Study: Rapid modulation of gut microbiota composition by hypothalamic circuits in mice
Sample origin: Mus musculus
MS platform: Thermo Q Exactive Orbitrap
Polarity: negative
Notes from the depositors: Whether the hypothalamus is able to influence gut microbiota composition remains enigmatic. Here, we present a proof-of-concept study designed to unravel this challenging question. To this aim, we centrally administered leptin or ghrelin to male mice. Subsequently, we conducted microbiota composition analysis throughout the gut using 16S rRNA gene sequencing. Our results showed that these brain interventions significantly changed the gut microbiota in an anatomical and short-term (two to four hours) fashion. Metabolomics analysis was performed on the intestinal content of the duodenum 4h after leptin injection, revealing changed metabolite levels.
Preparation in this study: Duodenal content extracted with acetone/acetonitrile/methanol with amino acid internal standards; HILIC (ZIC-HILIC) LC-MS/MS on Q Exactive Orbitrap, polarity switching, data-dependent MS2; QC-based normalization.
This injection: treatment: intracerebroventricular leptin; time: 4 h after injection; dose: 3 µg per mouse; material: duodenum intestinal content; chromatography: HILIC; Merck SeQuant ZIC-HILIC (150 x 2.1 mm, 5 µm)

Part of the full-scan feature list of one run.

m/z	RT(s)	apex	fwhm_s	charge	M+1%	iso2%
134.8664	367	4.8e5	23	-	-	-
204.0342	367	4.3e5	20	1	12	-
208.0291	367	4.1e5	13	-	-	-
185.0231	367	3.9e5	13	-	-	-
66.0097	367	2.8e5	33	-	-	-
182.9981	367	2.4e5	36	-	-	-
136.8644	367	2.3e5	23	-	-	-
528.2626	367	2.2e5	13	-	-	-
99.0096	367	2.1e5	20	-	-	-
83.0255	367	2.0e5	20	-	-	-
498.2894	367	2.0e5	26	1	36	-
113.9902	367	1.8e5	36	-	-	-
211.0021	367	1.8e5	13	-	-	-
212.0419	367	1.7e5	13	-	-	-
96.0100	367	1.5e5	17	-	-	-
119.0363	367	1.5e5	23	-	-	-
338.1280	367	1.4e5	16	-	-	-
187.0202	367	1.3e5	13	-	-	-
742.5406	367	1.2e5	30	-	-	-
130.9313	367	1.2e5	23	-	-	-
183.0053	367	9.7e4	36	-	-	-
168.0160	367	8.8e4	13	-	-	-
124.0165	367	8.7e4	33	-	-	-
191.0204	367	8.6e4	20	-	-	-
267.0290	367	8.2e4	20	-	-	-
144.9930	367	7.8e4	33	-	-	-
182.0468	367	7.0e4	13	-	-	-
561.1655	367	6.8e4	23	-	-	-
229.0097	367	6.3e4	36	-	-	-
118.9054	367	5.9e4	33	-	-	-
165.0316	367	5.8e4	13	-	-	-
239.0774	367	5.7e4	16	-	-	-
258.0439	367	5.5e4	13	-	-	-
126.0210	367	5.5e4	30	-	-	-
157.8731	367	5.1e4	23	-	-	-
101.0255	367	4.9e4	50	-	-	-
191.9948	367	4.4e4	26	-	-	-
182.9246	367	3.8e4	16	-	-	-
159.0674	367	3.6e4	23	-	-	-
255.0098	367	3.5e4	26	-	-	-
190.9294	367	3.2e4	36	-	-	-
188.0108	367	2.9e4	23	-	-	-
181.0376	367	2.1e4	23	-	-	-
239.0443	370	7.6e5	13	-	-	-
173.0577	370	5.6e5	13	-	-	-
241.0414	370	2.8e5	13	-	-	-
283.0703	370	2.6e5	20	-	-	-
310.0892	370	2.2e5	13	-	-	-
91.0280	370	1.7e5	23	-	-	-
326.0552	370	9.2e4	23	-	-	-
170.9437	370	7.3e4	13	-	-	-
84.9912	370	6.0e4	33	-	-	-
91.0180	370	6.0e4	46	-	-	-
85.0300	370	5.5e4	23	-	-	-
121.0308	370	4.8e4	36	-	-	-
94.0054	370	4.7e4	46	-	-	-
115.0413	370	4.4e4	20	-	-	-
126.0574	370	3.9e4	13	-	-	-
110.0261	370	3.7e4	13	-	-	-
140.0114	370	3.5e4	40	-	-	-
185.0574	370	2.7e4	40	-	-	-
555.2738	374	8.5e5	13	1	31	-
417.1194	374	7.5e5	10	-	-	-
226.0574	374	4.5e5	13	-	-	-
201.0357	374	3.6e5	13	-	-	-
706.3139	374	2.8e5	26	1	33	-
395.0812	374	2.0e5	20	-	-	-
433.1146	374	9.7e4	16	-	-	-
163.0624	374	6.4e4	16	-	-	-
300.0547	374	4.9e4	13	-	-	-
249.0552	374	3.3e4	33	-	-	-
94.0122	374	3.2e4	46	-	-	-
286.1405	374	2.6e4	16	-	-	-
325.1841	374	2.1e4	30	-	-	-
514.3248	377	7.1e5	23	1	31	-
91.0015	377	6.4e5	62	-	-	-
128.5745	377	3.8e5	26	-	-	-
514.3361	377	2.5e5	26	-	-	-
525.2695	377	1.4e5	20	-	-	-
118.0173	377	6.0e4	33	-	-	-
161.0468	377	3.5e4	43	-	-	-
194.9896	377	2.9e4	20	-	-	-
71.7951	377	2.8e4	17	-	-	-
507.2728	380	4.3e5	16	1	22	-
91.9909	380	1.6e5	33	-	-	-
509.2881	380	1.3e5	16	-	-	-
88.0045	380	4.2e4	59	-	-	-
128.0189	380	3.5e4	30	-	-	-
539.1222	384	2.7e5	13	-	-	-
515.3190	384	2.3e5	20	-	-	-
433.2362	384	1.7e5	23	-	-	-
128.8252	384	1.1e5	26	-	-	-
279.6143	384	6.7e4	13	-	-	-
723.3831	384	5.8e4	17	-	-	-
164.0588	384	5.6e4	13	-	-	-
690.3190	384	5.2e4	17	-	-	-
229.0874	384	2.7e4	26	-	-	-
704.2984	387	7.6e5	13	-	-	-
528.2990	387	7.3e5	13	-	-	-
514.2450	387	6.8e5	23	-	-	-
